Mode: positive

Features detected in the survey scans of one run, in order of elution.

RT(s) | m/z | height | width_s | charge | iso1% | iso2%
967 | 381.243 | 6.0e1 | 10 | - | - | -
967 | 282.276 | 3.6e1 | 9 | - | - | -
967 | 712.445 | 7.9e1 | 12 | - | - | -
967 | 803.494 | 5.3e1 | 5 | - | - | -
967 | 102.074 | 5.3e1 | 12 | - | - | -
967 | 713.460 | 4.6e1 | 3 | - | - | -
967 | 860.502 | 4.1e1 | 5 | - | - | -
967 | 778.520 | 3.5e1 | 6 | - | - | -
968 | 859.482 | 7.3e1 | 6 | 1 | 76 | -
968 | 690.445 | 6.2e1 | 7 | - | - | -
968 | 817.477 | 5.6e1 | 4 | - | - | -
968 | 229.139 | 3.9e1 | 3 | - | - | -
968 | 177.057 | 3.4e1 | 2 | - | - | -
969 | 859.495 | 6.4e1 | 4 | - | - | -
969 | 435.287 | 5.1e1 | 5 | - | - | -
969 | 641.465 | 3.9e1 | 4 | - | - | -
969 | 777.443 | 3.8e1 | 3 | - | - | -
969 | 559.872 | 3.7e1 | 7 | 2 | 65 | -
969 | 674.433 | 9.1e1 | 10 | - | - | -
969 | 102.128 | 9.1e1 | 53 | 1 | 15 | -
969 | 802.519 | 6.0e1 | 10 | - | - | -
969 | 721.446 | 4.3e1 | 4 | - | - | -
969 | 383.363 | 4.3e1 | 8 | - | - | -
969 | 559.883 | 3.2e1 | 8 | - | - | -
970 | 754.509 | 1.2e2 | 10 | 1 | 50 | -
970 | 714.461 | 8.8e1 | 14 | 1 | 51 | -
970 | 106.907 | 8.7e1 | 44 | - | - | -
970 | 802.532 | 4.5e1 | 5 | - | - | -
970 | 451.280 | 3.9e1 | 8 | - | - | -
970 | 672.413 | 8.2e1 | 3 | - | - | -
970 | 653.285 | 5.2e1 | 4 | - | - | -
970 | 731.497 | 3.7e1 | 5 | - | - | -
971 | 336.323 | 7.1e1 | 7 | - | - | -
971 | 755.507 | 5.6e1 | 8 | - | - | -
971 | 675.436 | 4.1e1 | 8 | - | - | -
971 | 713.446 | 3.9e1 | 7 | - | - | -
971 | 778.498 | 3.5e1 | 3 | - | - | -
971 | 383.249 | 6.8e1 | 4 | - | - | -
971 | 367.256 | 6.1e1 | 5 | - | - | -
971 | 581.393 | 5.4e1 | 5 | 1 | 60 | -
971 | 537.862 | 4.9e1 | 5 | - | - | -
971 | 565.403 | 4.6e1 | 5 | - | - | -
971 | 177.053 | 3.9e1 | 5 | - | - | -
972 | 584.415 | 1.2e2 | 5 | - | - | -
972 | 585.424 | 9.2e1 | 5 | 1 | 48 | -
972 | 567.417 | 8.8e1 | 4 | - | - | -
972 | 568.420 | 5.8e1 | 4 | - | - | -
972 | 391.280 | 5.1e1 | 13 | - | - | -
972 | 335.248 | 4.3e1 | 4 | - | - | -
972 | 583.412 | 1.2e2 | 4 | - | - | -
972 | 638.261 | 1.0e2 | 5 | - | - | -
972 | 144.981 | 8.6e1 | 65 | - | - | -
972 | 826.542 | 4.8e1 | 6 | - | - | -
972 | 190.958 | 3.9e1 | 10 | - | - | -
972 | 283.200 | 3.7e1 | 5 | - | - | -
973 | 103.957 | 6.3e1 | 59 | - | - | -
973 | 146.982 | 4.9e1 | 14 | - | - | -
973 | 587.463 | 4.2e1 | 7 | - | - | -
973 | 592.499 | 4.2e1 | 4 | - | - | -
973 | 535.378 | 3.8e1 | 5 | - | - | -
973 | 831.510 | 4.7e1 | 5 | - | - | -
973 | 515.850 | 4.4e1 | 5 | - | - | -
973 | 177.050 | 4.1e1 | 5 | - | - | -
973 | 730.483 | 4.1e1 | 4 | - | - | -
974 | 108.906 | 9.1e1 | 43 | - | - | -
974 | 229.138 | 3.9e1 | 5 | - | - | -
974 | 716.556 | 4.7e1 | 5 | - | - | -
974 | 188.957 | 3.6e1 | 13 | - | - | -
975 | 969.673 | 3.9e1 | 6 | - | - | -
976 | 702.277 | 6.3e1 | 4 | - | - | -
976 | 645.246 | 1.2e2 | 8 | - | - | -
976 | 705.274 | 1.0e2 | 10 | - | - | -
976 | 713.185 | 4.9e1 | 3 | - | - | -
977 | 701.279 | 1.3e2 | 9 | 1 | 46 | -
977 | 695.284 | 9.5e1 | 9 | - | - | -
977 | 595.252 | 8.8e1 | 10 | - | - | -
977 | 678.286 | 8.3e1 | 4 | - | - | -
977 | 1279.548 | 6.1e1 | 6 | - | - | -
977 | 389.132 | 4.7e1 | 9 | - | - | -
977 | 707.283 | 4.5e1 | 7 | - | - | -
977 | 677.266 | 4.5e1 | 3 | - | - | -
977 | 273.124 | 4.0e1 | 7 | - | - | -
977 | 925.629 | 3.5e1 | 3 | - | - | -
977 | 642.296 | 9.1e1 | 10 | 1 | 45 | -
977 | 675.290 | 7.0e1 | 9 | - | - | -
977 | 728.295 | 6.0e1 | 3 | - | - | -
977 | 1227.556 | 5.3e1 | 3 | 1 | 102 | -
977 | 699.277 | 4.5e1 | 3 | - | - | -
977 | 1244.542 | 3.6e1 | 7 | - | - | -
978 | 690.285 | 1.2e2 | 9 | 1 | 45 | -
978 | 1251.522 | 4.9e1 | 8 | 1 | 75 | -
978 | 710.278 | 4.6e1 | 4 | - | - | -
978 | 721.279 | 4.3e1 | 4 | - | - | -
978 | 1820.822 | 3.8e1 | 5 | - | - | -
978 | 1261.552 | 8.9e1 | 7 | 1 | 80 | -
978 | 751.158 | 5.6e1 | 4 | 1 | 40 | 31
978 | 714.299 | 4.8e1 | 7 | - | - | -
978 | 669.282 | 4.5e1 | 5 | - | - | -
978 | 1819.844 | 4.2e1 | 3 | 1 | 119 | -
978 | 575.265 | 3.2e1 | 6 | - | - | -
